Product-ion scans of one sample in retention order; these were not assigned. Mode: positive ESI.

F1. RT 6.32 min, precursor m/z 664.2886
102.062 15
130.057 4
148.074 22
167.096 4
195.095 14
213.106 27
231.119 30
232.117 5
241.104 66
242.107 8
259.116 100
260.116 9
277.125 8
306.159 5
315.155 6
324.150 5
342.166 7
352.145 8
370.160 24
372.169 4
388.172 21
389.168 4
406.197 5
499.201 6
517.227 11
622.069 13
622.107 7
664.284 7

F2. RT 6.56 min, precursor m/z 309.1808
99.054 5
127.097 14
145.110 7
155.093 100
155.130 9
156.096 28
178.934 7
183.039 5
189.099 8
191.985 6
210.937 6
219.083 5
232.918 5
244.957 6
264.938 6

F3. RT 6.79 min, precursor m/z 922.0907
155.099 12
201.110 7
225.108 5
229.090 7
243.125 6
247.067 7
268.104 5
336.108 10
355.167 7
376.101 6
422.106 7
483.113 6
513.568 11
519.166 9
548.071 7
581.099 7
582.998 6
726.898 5
773.741 6
922.095 100

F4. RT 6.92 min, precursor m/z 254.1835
98.068 6
122.100 2
125.081 5
151.103 2
151.129 3
154.082 3
155.094 11
167.130 26
168.137 4
195.130 100
196.130 15
212.166 2
220.126 3
254.184 9

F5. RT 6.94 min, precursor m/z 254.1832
98.068 5
99.070 2
122.106 4
125.080 8
155.091 3
166.144 3
167.134 16
168.133 3
194.153 4
195.087 4
195.130 100
196.131 15
210.141 2
221.926 2
237.151 3
254.184 10

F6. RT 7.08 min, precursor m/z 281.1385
103.065 13
104.068 6
111.067 9
120.090 100
121.090 20
166.945 4
180.078 5
180.938 6
185.111 8
187.097 6
187.124 4
193.046 6
197.148 5
202.007 5
202.980 5
204.984 5
264.183 4

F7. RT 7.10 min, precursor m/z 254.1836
98.069 3
125.079 8
167.132 15
194.146 5
195.130 100
196.134 16
237.161 2
254.183 16

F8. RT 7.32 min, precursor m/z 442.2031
113.082 5
120.090 26
120.138 6
121.096 5
127.139 5
135.040 6
139.104 5
142.954 17
149.038 7
152.073 10
153.059 5
166.072 23
166.098 16
167.105 14
195.095 18
213.106 100
213.157 5
214.113 10
256.114 5
259.096 27
277.113 28
281.902 6
296.890 4
300.201 6
308.009 6
324.063 5

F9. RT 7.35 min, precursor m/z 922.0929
166.106 28
167.104 7
189.102 7
295.071 8
300.860 7
331.206 16
352.042 7
383.067 5
434.189 7
465.070 5
476.724 6
498.176 6
526.056 5
619.415 5
628.174 5
629.723 6
666.741 6
677.067 6
679.887 7
693.891 7
790.061 7
826.370 6
917.994 6
922.093 100

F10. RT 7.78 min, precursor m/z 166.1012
103.013 5
103.063 81
110.070 9
119.093 10
120.091 100
121.093 19
133.024 11
139.079 6
151.036 21
152.036 7

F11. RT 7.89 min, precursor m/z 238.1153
107.074 8
118.041 9
120.073 7
122.033 8
131.048 8
133.064 22
134.075 7
145.064 8
147.075 16
149.923 8
152.094 9
163.077 15
165.078 15
175.074 19
177.080 35
178.086 100
179.091 20
190.090 32
191.099 34
192.107 15
193.090 25
195.058 7
202.090 29
203.092 30
204.085 10
212.979 7
220.101 52
222.106 8

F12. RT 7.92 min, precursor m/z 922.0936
98.991 7
102.069 8
113.068 6
156.082 5
225.030 6
249.178 5
257.946 5
258.137 5
267.078 5
465.968 6
466.959 5
497.964 5
546.917 5
576.281 5
577.633 6
609.932 5
672.312 5
702.999 6
755.217 5
791.054 6
802.630 5
922.104 100

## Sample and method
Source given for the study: Colostethus panamansis
Mass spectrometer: maXis
Sample: extract: ethyl acetate; setting: dorsal skin; medium: R2A broth
Study: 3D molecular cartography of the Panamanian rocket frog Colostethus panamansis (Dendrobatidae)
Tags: Colostethus panamansis, 3D molecular cartography, skin-associated bacteria
